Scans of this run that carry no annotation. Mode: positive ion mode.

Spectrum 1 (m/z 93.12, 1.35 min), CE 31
|| m/z || Rel. Int. ||
|| 75.10 || 100 ||
|| 57.08 || 11 ||

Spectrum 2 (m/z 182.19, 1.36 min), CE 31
|| m/z || Rel. Int. ||
|| 165.01 || 100 ||
|| 136.06 || 25 ||
|| 163.07 || 4 ||

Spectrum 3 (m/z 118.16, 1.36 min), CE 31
|| m/z || Rel. Int. ||
|| 100.09 || 100 ||
|| 72.10 || 19 ||

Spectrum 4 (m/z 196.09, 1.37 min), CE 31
|| m/z || Rel. Int. ||
|| 178.01 || 100 ||
|| 196.09 || 31 ||
|| 179.13 || 7 ||

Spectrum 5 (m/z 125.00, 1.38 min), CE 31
|| m/z || Rel. Int. ||
|| 107.09 || 100 ||
|| 97.08 || 25 ||
|| 81.10 || 15 ||
|| 69.20 || 12 ||
|| 106.08 || 10 ||
|| 68.29 || 9 ||
|| 82.15 || 8 ||
|| 96.16 || 7 ||
|| 108.16 || 6 ||
|| 125.16 || 5 ||
|| 79.10 || 4 ||

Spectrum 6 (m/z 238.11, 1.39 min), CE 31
|| m/z || Rel. Int. ||
|| 220.08 || 100 ||
|| 194.10 || 25 ||
|| 221.11 || 10 ||
|| 192.12 || 9 ||
|| 178.20 || 5 ||

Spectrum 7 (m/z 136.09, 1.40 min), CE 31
|| m/z || Rel. Int. ||
|| 118.99 || 100 ||
|| 89.10 || 4 ||

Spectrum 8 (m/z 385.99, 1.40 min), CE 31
|| m/z || Rel. Int. ||
|| 250.05 || 100 ||
|| 134.08 || 6 ||

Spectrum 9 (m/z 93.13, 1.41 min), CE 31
|| m/z || Rel. Int. ||
|| 75.13 || 100 ||
|| 57.14 || 11 ||

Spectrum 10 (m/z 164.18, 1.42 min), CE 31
|| m/z || Rel. Int. ||
|| 131.95 || 100 ||
|| 107.08 || 56 ||
|| 134.05 || 55 ||
|| 137.07 || 25 ||
|| 117.98 || 24 ||
|| 146.09 || 22 ||
|| 145.11 || 18 ||
|| 89.17 || 18 ||
|| 147.13 || 13 ||
|| 164.14 || 10 ||
|| 135.05 || 8 ||
|| 108.08 || 7 ||
|| 133.13 || 6 ||
|| 117.05 || 6 ||
|| 149.99 || 6 ||
|| 121.04 || 6 ||
|| 136.09 || 6 ||
|| 119.09 || 5 ||

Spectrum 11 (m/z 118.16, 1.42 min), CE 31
|| m/z || Rel. Int. ||
|| 72.10 || 100 ||
|| 100.07 || 13 ||

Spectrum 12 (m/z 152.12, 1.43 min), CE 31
|| m/z || Rel. Int. ||
|| 134.95 || 100 ||
|| 107.09 || 39 ||
|| 123.12 || 14 ||
|| 121.02 || 9 ||
|| 109.14 || 8 ||
|| 133.05 || 8 ||
|| 108.08 || 6 ||

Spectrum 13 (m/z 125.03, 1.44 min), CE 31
|| m/z || Rel. Int. ||
|| 107.09 || 100 ||
|| 69.20 || 36 ||
|| 97.19 || 33 ||
|| 81.11 || 19 ||
|| 108.07 || 14 ||
|| 125.15 || 14 ||
|| 82.18 || 12 ||
|| 106.07 || 11 ||
|| 96.09 || 9 ||
|| 68.25 || 5 ||
|| 79.23 || 5 ||
|| 95.16 || 4 ||

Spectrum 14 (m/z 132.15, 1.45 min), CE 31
|| m/z || Rel. Int. ||
|| 86.11 || 100 ||

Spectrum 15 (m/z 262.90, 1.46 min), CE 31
|| m/z || Rel. Int. ||
|| 132.12 || 100 ||
|| 230.87 || 24 ||
|| 244.05 || 16 ||
|| 173.00 || 11 ||
|| 187.03 || 11 ||
|| 245.07 || 9 ||
|| 217.20 || 9 ||
|| 216.25 || 7 ||
|| 131.24 || 6 ||
|| 233.96 || 5 ||

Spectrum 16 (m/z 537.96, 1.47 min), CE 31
|| m/z || Rel. Int. ||
|| 244.99 || 100 ||
|| 406.75 || 42 ||
|| 529.02 || 24 ||

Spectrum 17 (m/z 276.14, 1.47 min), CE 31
|| m/z || Rel. Int. ||
|| 258.12 || 100 ||
|| 145.11 || 11 ||

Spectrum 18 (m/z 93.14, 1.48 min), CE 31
|| m/z || Rel. Int. ||
|| 66.34 || 100 ||
|| 77.29 || 24 ||

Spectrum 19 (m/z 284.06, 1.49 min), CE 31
|| m/z || Rel. Int. ||
|| 152.22 || 100 ||

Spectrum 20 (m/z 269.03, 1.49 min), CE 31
|| m/z || Rel. Int. ||
|| 137.17 || 100 ||

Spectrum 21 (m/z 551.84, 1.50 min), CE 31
|| m/z || Rel. Int. ||
|| 283.99 || 100 ||
|| 543.02 || 21 ||
|| 450.36 || 10 ||
|| 530.13 || 5 ||

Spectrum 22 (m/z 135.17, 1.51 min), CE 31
|| m/z || Rel. Int. ||
|| 89.15 || 100 ||

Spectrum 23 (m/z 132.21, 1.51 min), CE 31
|| m/z || Rel. Int. ||
|| 86.13 || 100 ||

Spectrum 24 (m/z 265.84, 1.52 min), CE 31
|| m/z || Rel. Int. ||
|| 191.04 || 100 ||
|| 132.13 || 46 ||
|| 251.07 || 40 ||
|| 233.94 || 30 ||
|| 247.03 || 28 ||
|| 135.17 || 27 ||
|| 219.06 || 23 ||
|| 189.91 || 18 ||
|| 176.11 || 16 ||
|| 248.08 || 12 ||
|| 192.13 || 11 ||
|| 237.23 || 10 ||
|| 220.07 || 10 ||
|| 249.05 || 6 ||
|| 193.17 || 6 ||
|| 131.01 || 6 ||
|| 229.00 || 5 ||
|| 150.07 || 5 ||
|| 188.14 || 5 ||
|| 238.17 || 5 ||
|| 222.11 || 5 ||
|| 122.06 || 5 ||
|| 205.18 || 4 ||
|| 243.32 || 4 ||
|| 86.22 || 4 ||

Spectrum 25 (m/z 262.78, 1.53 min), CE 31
|| m/z || Rel. Int. ||
|| 216.01 || 100 ||
|| 231.01 || 95 ||
|| 244.06 || 48 ||
|| 172.99 || 47 ||
|| 217.00 || 46 ||
|| 186.99 || 41 ||
|| 245.07 || 33 ||
|| 204.18 || 33 ||
|| 132.20 || 14 ||
|| 219.04 || 12 ||
|| 174.11 || 10 ||
|| 235.07 || 10 ||
|| 229.87 || 9 ||
|| 221.00 || 9 ||
|| 185.03 || 8 ||
|| 234.11 || 8 ||
|| 152.20 || 8 ||
|| 171.82 || 8 ||
|| 217.97 || 8 ||
|| 162.10 || 8 ||
|| 203.56 || 7 ||
|| 243.42 || 7 ||
|| 131.15 || 5 ||
|| 236.12 || 5 ||
|| 192.99 || 5 ||
|| 212.70 || 4 ||
|| 149.20 || 4 ||
|| 148.16 || 4 ||

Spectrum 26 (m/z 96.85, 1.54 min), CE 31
|| m/z || Rel. Int. ||
|| 69.10 || 100 ||

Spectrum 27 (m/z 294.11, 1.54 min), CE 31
|| m/z || Rel. Int. ||
|| 276.17 || 100 ||

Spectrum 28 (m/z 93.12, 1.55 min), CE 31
|| m/z || Rel. Int. ||
|| 75.16 || 100 ||
|| 56.93 || 7 ||
|| 77.26 || 5 ||

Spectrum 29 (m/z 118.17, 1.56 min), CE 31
|| m/z || Rel. Int. ||
|| 72.12 || 100 ||

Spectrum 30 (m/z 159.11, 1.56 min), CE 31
|| m/z || Rel. Int. ||
|| 99.14 || 100 ||
|| 100.12 || 62 ||
|| 141.03 || 21 ||
|| 117.13 || 10 ||

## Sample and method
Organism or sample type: Rattus norvegicus
Instrument: Thermo Q Exactive Orbitrap
Material: brain tissue
Method: positive mode, reversed phase C18-PFP
Run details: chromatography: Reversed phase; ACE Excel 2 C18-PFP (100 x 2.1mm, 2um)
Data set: Cocaine administration and withdrawal
